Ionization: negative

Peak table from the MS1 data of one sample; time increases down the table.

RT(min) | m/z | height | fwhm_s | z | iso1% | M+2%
32.91 | 1220.538 | 6.4e4 | 10 | 1 | 58 | 21
33.05 | 659.396 | 3.9e4 | 523 | - | - | -
33.13 | 965.296 | 2.0e5 | 12 | 1 | 47 | 15
33.21 | 1211.575 | 3.7e4 | 14 | 1 | 57 | 20
33.25 | 1154.564 | 3.3e4 | 11 | 1 | 54 | 18
33.32 | 917.237 | 2.4e5 | 11 | 1 | 45 | 14
33.32 | 717.309 | 4.2e4 | 14 | 2 | 63 | -
33.32 | 1389.620 | 3.7e4 | 14 | 1 | 63 | 27
33.44 | 348.103 | 3.2e4 | 353 | - | - | -
33.64 | 887.230 | 6.9e4 | 13 | 1 | 47 | 13
33.64 | 218.962 | 2.8e4 | 427 | - | - | -
33.64 | 220.959 | 2.1e4 | 373 | - | - | -
33.68 | 949.466 | 1.3e6 | 10 | 1 | 48 | 16
33.68 | 1017.458 | 1.4e5 | 12 | 1 | 49 | 17
33.68 | 474.736 | 5.9e4 | 10 | 2 | 49 | -
33.68 | 985.447 | 3.5e4 | 12 | 1 | 48 | 41
33.68 | 1169.443 | 3.2e4 | 12 | 1 | 56 | 75
33.68 | 949.969 | 3.1e4 | 10 | 1 | 24 | -
33.68 | 316.493 | 2.9e4 | 10 | 3 | 41 | -
34.14 | 931.253 | 1.2e5 | 14 | 1 | 48 | 15
34.14 | 1387.598 | 7.8e4 | 9 | 1 | 65 | -
34.14 | 716.301 | 3.6e4 | 14 | 2 | 75 | -
34.14 | 1455.596 | 2.1e4 | 9 | 1 | 63 | -
34.17 | 1209.554 | 2.7e4 | 11 | 1 | 60 | -
34.25 | 733.321 | 5.8e4 | 18 | 2 | 69 | -
34.29 | 1391.628 | 1.1e5 | 13 | 1 | 64 | 27
34.29 | 718.315 | 6.2e4 | 11 | 2 | 64 | -
34.29 | 947.247 | 2.8e4 | 13 | 1 | 50 | 16
34.29 | 1459.623 | 2.5e4 | 16 | 1 | 55 | 27
34.32 | 875.329 | 4.2e4 | 524 | - | - | -
34.43 | 1090.546 | 3.0e4 | 13 | 1 | 63 | 20
34.66 | 1461.631 | 1.9e4 | 25 | 1 | 37 | -
34.69 | 1389.612 | 6.7e5 | 12 | 1 | 76 | 59
34.69 | 717.308 | 2.3e5 | 12 | 2 | 74 | -
34.69 | 1457.607 | 1.1e5 | 12 | 1 | 73 | 62
34.69 | 1343.604 | 6.4e4 | 12 | 1 | 70 | 88
34.69 | 719.321 | 3.8e4 | 23 | 2 | 62 | -
34.69 | 751.302 | 3.5e4 | 12 | 2 | 55 | -
34.69 | 1390.116 | 3.4e4 | 8 | 1 | 102 | 34
34.69 | 804.289 | 2.4e4 | 12 | 2 | 90 | -
34.69 | 694.305 | 2.3e4 | 12 | 2 | 107 | -
34.69 | 1379.581 | 2.1e4 | 12 | 1 | 74 | 98
34.75 | 1257.575 | 5.6e4 | 12 | 1 | 67 | -
34.79 | 1211.568 | 8.0e4 | 12 | 1 | 61 | -
34.82 | 1259.589 | 5.5e4 | 19 | 1 | 60 | 26
34.82 | 1460.625 | 3.2e4 | 25 | - | - | -
34.86 | 1213.583 | 7.1e4 | 19 | 1 | 59 | 23
34.89 | 949.299 | 6.0e4 | 13 | 1 | 53 | 13
35.19 | 717.309 | 2.9e4 | 12 | 2 | 69 | -
35.24 | 907.290 | 6.9e4 | 15 | 1 | 44 | 13
35.32 | 901.244 | 7.6e4 | 15 | 1 | 42 | 12
35.32 | 917.239 | 3.1e4 | 15 | 1 | 42 | 15
35.48 | 933.473 | 7.3e4 | 10 | 1 | 46 | 15
35.57 | 887.228 | 2.3e4 | 13 | 1 | 40 | 13
35.61 | 871.233 | 2.1e4 | 13 | 1 | 43 | 15
35.74 | 921.269 | 1.3e5 | 12 | 1 | 47 | 14
35.78 | 1095.526 | 3.4e4 | 20 | 1 | 55 | -
35.85 | 811.232 | 5.3e4 | 15 | 1 | 37 | 11
35.90 | 348.103 | 3.3e4 | 112 | - | - | -
35.90 | 220.959 | 1.8e4 | 65 | - | - | -
35.98 | 1134.537 | 2.6e4 | 14 | 1 | 62 | 26
36.01 | 1106.541 | 4.0e4 | 11 | 1 | 57 | 18
36.05 | 1362.849 | 2.4e4 | 11 | 3 | 221 | -
36.24 | 1166.572 | 1.9e4 | 17 | 1 | 71 | 27
36.28 | 1097.541 | 9.0e4 | 15 | 1 | 49 | 19
36.28 | 1095.527 | 5.9e4 | 10 | 1 | 58 | -
36.32 | 732.315 | 5.3e4 | 13 | 2 | 68 | -
36.36 | 659.286 | 2.1e4 | 13 | 2 | 65 | -
36.60 | 845.218 | 1.0e5 | 15 | 1 | 42 | 12
36.62 | 1240.605 | 3.6e4 | 18 | 1 | 67 | 26
36.65 | 1030.527 | 1.5e5 | 10 | 1 | 56 | 20
36.65 | 1066.503 | 1.4e5 | 9 | 1 | 63 | 58
36.65 | 1091.198 | 2.1e4 | 13 | - | - | -
36.67 | 1076.530 | 5.4e6 | 9 | 1 | 57 | 21
36.67 | 1250.500 | 2.6e5 | 10 | 1 | 63 | 90
36.67 | 538.268 | 2.6e5 | 9 | 2 | 55 | -
36.67 | 358.849 | 1.3e5 | 9 | 3 | 49 | -
36.67 | 1212.511 | 6.2e4 | 13 | 1 | 58 | 28
36.67 | 1206.497 | 6.1e4 | 9 | 1 | 53 | 22
36.67 | 1120.560 | 5.3e4 | 9 | 1 | 61 | 19
36.67 | 1112.454 | 5.2e4 | 9 | 1 | 52 | 17
36.67 | 1110.454 | 4.4e4 | 9 | 1 | 61 | -
36.67 | 1138.456 | 3.8e4 | 9 | 1 | 66 | 59
36.67 | 1134.493 | 3.4e4 | 11 | 1 | 60 | -
36.67 | 1379.641 | 3.3e4 | 10 | 1 | 83 | 37
36.67 | 1318.488 | 2.7e4 | 12 | 1 | 52 | 72
36.67 | 1093.522 | 2.0e4 | 9 | 1 | 52 | -
36.70 | 1144.521 | 7.7e5 | 9 | 1 | 57 | 19
36.70 | 572.265 | 3.2e4 | 9 | 2 | 54 | -
36.72 | 1160.495 | 2.8e4 | 12 | 1 | 58 | -
36.77 | 1257.584 | 5.9e4 | 10 | 1 | 58 | 97
36.77 | 1127.558 | 5.6e4 | 9 | 1 | 63 | -
36.77 | 1211.584 | 2.6e4 | 15 | - | - | -
36.82 | 1136.551 | 3.9e6 | 12 | 1 | 57 | 22
36.82 | 1204.542 | 5.2e5 | 12 | 1 | 56 | 20
36.82 | 568.279 | 1.8e5 | 12 | 2 | 56 | -
36.82 | 1310.521 | 1.6e5 | 12 | 1 | 61 | 78
36.82 | 1090.548 | 1.1e5 | 14 | 1 | 60 | 20
36.82 | 1126.523 | 1.1e5 | 12 | - | - | -
36.82 | 378.857 | 8.5e4 | 12 | 3 | 52 | -
